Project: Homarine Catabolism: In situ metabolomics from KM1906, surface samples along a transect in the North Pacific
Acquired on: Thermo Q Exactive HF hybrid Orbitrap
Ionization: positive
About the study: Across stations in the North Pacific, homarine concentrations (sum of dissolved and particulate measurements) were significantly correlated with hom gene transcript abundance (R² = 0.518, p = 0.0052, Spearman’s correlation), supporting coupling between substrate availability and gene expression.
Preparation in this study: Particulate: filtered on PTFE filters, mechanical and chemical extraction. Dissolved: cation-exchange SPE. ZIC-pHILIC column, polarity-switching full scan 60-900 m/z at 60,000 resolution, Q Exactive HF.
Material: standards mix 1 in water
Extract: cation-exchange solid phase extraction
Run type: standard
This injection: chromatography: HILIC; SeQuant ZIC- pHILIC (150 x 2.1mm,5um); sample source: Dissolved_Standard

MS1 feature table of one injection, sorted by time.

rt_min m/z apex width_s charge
1.97 223.046 2.7e4 4 -
1.99 137.060 1.2e5 10 -
1.99 192.160 1.1e5 8 -
1.99 230.175 5.5e4 12 -
1.99 218.212 3.7e4 51 -
1.99 142.086 2.5e4 31 -
1.99 359.205 2.5e4 27 -
1.99 236.917 2.5e4 18 -
2.00 152.042 6.3e4 6 -
2.00 173.025 3.3e4 5 -
2.00 104.037 2.5e4 44 -
2.02 179.071 7.8e4 8 -
2.02 400.992 3.1e4 19 -
2.02 269.211 2.5e4 83 -
2.03 127.112 2.4e4 19 -
2.05 195.069 6.4e4 6 -
2.05 256.176 4.5e4 8 -
2.05 234.918 3.2e4 81 -
2.05 60.058 2.6e4 19 -
2.05 144.928 2.5e4 14 -
2.06 144.066 3.8e4 8 -
2.06 357.968 3.7e4 32 -
2.06 262.144 3.0e4 60 -
2.08 266.139 5.0e4 10 -
2.08 163.148 2.4e4 86 -
2.09 117.066 2.5e4 18 -
2.11 332.186 4.0e4 71 -
2.11 344.299 2.8e4 24 -
2.14 212.149 6.1e4 6 -
2.14 400.888 2.9e4 22 -
2.16 148.097 9.6e4 8 -
2.16 217.155 9.0e4 9 -
2.16 198.149 6.9e4 8 -
2.16 182.165 3.7e4 54 -
2.17 216.160 5.5e4 6 -
2.17 135.117 2.7e4 15 -
2.17 261.218 2.5e4 5 -
2.19 192.991 1.0e5 6 -
2.19 215.071 3.4e4 9 -
2.20 198.053 5.7e4 5 -
2.22 138.092 5.3e4 12 -
2.22 244.264 3.7e4 55 -
2.23 148.061 8.5e4 6 -
2.23 204.123 7.5e4 6 -
2.23 119.032 7.2e4 5 -
2.23 116.071 5.7e4 43 -
2.23 454.373 2.8e4 5 -
2.23 130.050 2.7e4 5 -
2.23 169.086 2.6e4 25 -
2.25 368.013 8.5e4 6 -
2.25 227.176 7.8e4 8 -
2.25 101.006 7.3e4 6 -
2.25 356.164 6.1e4 4 -
2.25 455.367 4.8e4 6 -
2.25 227.974 4.4e4 4 -
2.25 193.134 4.3e4 7 -
2.25 211.108 4.0e4 21 -
2.25 331.115 3.5e4 6 -
2.25 369.429 3.4e4 15 -
2.25 257.153 3.0e4 31 -
2.25 234.134 2.9e4 12 -
2.25 119.030 2.7e4 6 -
2.25 447.348 2.7e4 30 -
2.26 84.045 1.2e5 5 -
2.26 101.043 1.2e5 4 -
2.26 261.121 1.1e5 6 -
2.26 167.038 1.0e5 4 -
2.26 149.027 9.7e4 4 -
2.26 280.140 8.3e4 6 -
2.26 428.240 7.7e4 4 -
2.26 159.030 7.1e4 8 -
2.26 100.022 6.8e4 6 -
2.26 112.040 4.9e4 9 -
2.26 152.071 4.6e4 6 -
2.26 228.123 4.4e4 8 -
2.26 89.060 4.4e4 7 -
2.26 202.144 4.2e4 7 -
2.26 140.034 3.9e4 4 -
2.26 127.087 3.8e4 19 -
2.26 256.166 3.7e4 11 -
2.26 166.087 3.7e4 6 -
2.26 251.992 3.5e4 139 -
2.26 280.164 3.4e4 12 -
2.26 258.280 3.2e4 80 -
2.26 138.066 3.2e4 36 -
2.26 155.118 3.1e4 10 -
2.26 111.045 3.0e4 8 -
2.26 340.394 2.7e4 14 -
2.26 155.070 2.6e4 5 -
2.26 202.108 2.6e4 6 -
2.26 109.065 2.6e4 23 -
2.26 138.055 2.5e4 33 -
2.26 258.170 2.5e4 12 -
2.26 278.212 2.4e4 28 -
2.28 195.007 1.2e5 5 -
2.28 240.073 9.2e4 4 -
2.28 270.100 9.2e4 4 -
2.28 245.028 8.5e4 4 -
2.28 206.140 7.5e4 4 -
2.28 179.033 6.0e4 4 -
2.28 184.108 5.6e4 19 -
2.28 187.025 5.5e4 4 -
2.28 125.082 5.2e4 6 -
2.28 248.164 4.9e4 5 -
2.28 231.124 4.2e4 8 -
2.28 139.076 3.9e4 10 -
2.28 126.075 3.9e4 17 -
2.28 198.113 3.3e4 15 -
2.28 144.077 3.3e4 53 -
2.28 190.958 2.9e4 124 -
2.29 154.087 5.2e4 12 -
2.29 82.066 3.9e4 25 -
2.29 147.081 3.4e4 40 -
2.29 93.071 2.7e4 9 -
2.29 153.077 2.7e4 55 -
2.31 315.301 1.0e5 12 -
2.31 170.118 9.4e4 8 -
2.31 188.128 8.3e4 8 -
2.31 139.050 4.4e4 17 -
2.31 158.081 3.5e4 46 -
2.31 124.112 3.4e4 14 -
2.31 150.113 2.7e4 11 -
2.32 230.248 1.1e5 85 -
2.32 172.097 5.7e4 29 -
2.32 60.058 4.1e4 15 -
2.32 112.980 4.0e4 22 -
2.32 143.040 3.2e4 22 -
2.32 82.053 3.0e4 127 -
2.32 142.086 2.6e4 22 -
2.34 126.067 2.7e4 116 -
2.35 172.116 8.3e4 54 -
2.35 329.280 4.2e4 33 -
2.35 227.334 2.5e4 5 -
2.37 115.039 9.1e4 14 -
2.37 196.080 2.8e4 44 -
2.38 141.114 1.1e5 239 -
2.38 235.129 9.8e4 57 -
2.38 212.053 7.5e4 13 -
2.38 230.917 3.6e4 12 -
2.38 402.071 3.2e4 22 -
2.38 210.930 2.8e4 8 -
2.40 208.935 4.2e4 44 -
2.40 71.050 4.2e4 29 -
2.40 60.058 4.1e4 17 -
2.41 190.045 8.5e4 13 -
2.41 131.082 3.1e4 57 -
2.43 88.051 4.2e4 30 -
2.43 259.130 2.9e4 26 -
2.45 121.967 1.0e5 33 -
2.45 102.056 6.3e4 22 -
2.45 174.072 3.7e4 14 -
2.46 96.045 7.7e4 25 -
2.46 130.967 6.6e4 32 -
2.46 96.056 6.3e4 11 -
2.46 86.097 5.6e4 30 -
2.46 120.056 5.2e4 14 -
2.46 123.056 4.7e4 17 -
2.46 144.081 3.8e4 10 -
2.46 137.058 3.4e4 8 -
2.46 106.066 2.7e4 15 -
2.46 157.123 2.6e4 16 -
2.46 260.151 2.4e4 12 -
2.46 158.118 2.4e4 16 -
2.48 72.045 2.6e4 29 -
2.49 79.022 5.6e4 21 -
2.49 162.009 4.4e4 43 -
2.49 252.940 3.3e4 24 -
2.49 142.098 3.3e4 67 -
2.49 132.965 3.3e4 22 -
2.49 172.153 3.2e4 56 -
2.49 227.332 2.7e4 18 -
2.51 120.066 4.9e4 27 -
2.51 145.979 4.3e4 26 -
2.51 194.887 4.0e4 16 -
2.51 192.889 3.5e4 34 -
2.51 326.844 3.4e4 18 -
2.51 124.040 3.1e4 26 -
2.51 112.087 2.7e4 55 -
2.51 444.868 2.6e4 12 -
2.51 150.128 2.4e4 17 -
2.52 324.846 6.0e4 18 -
2.52 107.061 4.1e4 17 -
2.52 322.848 3.8e4 27 -
2.52 593.136 3.0e4 20 -
2.52 199.054 2.5e4 25 -
2.54 84.056 3.4e4 16 -
2.54 442.870 3.2e4 16 -
2.54 149.118 2.7e4 26 -
2.54 237.946 2.5e4 5 -
2.55 148.112 2.8e4 45 -
2.55 287.074 2.5e4 29 -
2.55 113.071 2.4e4 13 -
2.57 250.942 2.5e4 20 -
2.58 185.154 2.8e4 11 -
2.60 193.095 2.5e4 6 -
2.61 105.954 6.9e4 39 -
2.61 220.170 2.9e4 22 -
2.61 235.081 2.8e4 19 -
2.61 681.486 2.5e4 10 -
2.63 182.166 4.2e4 51 -
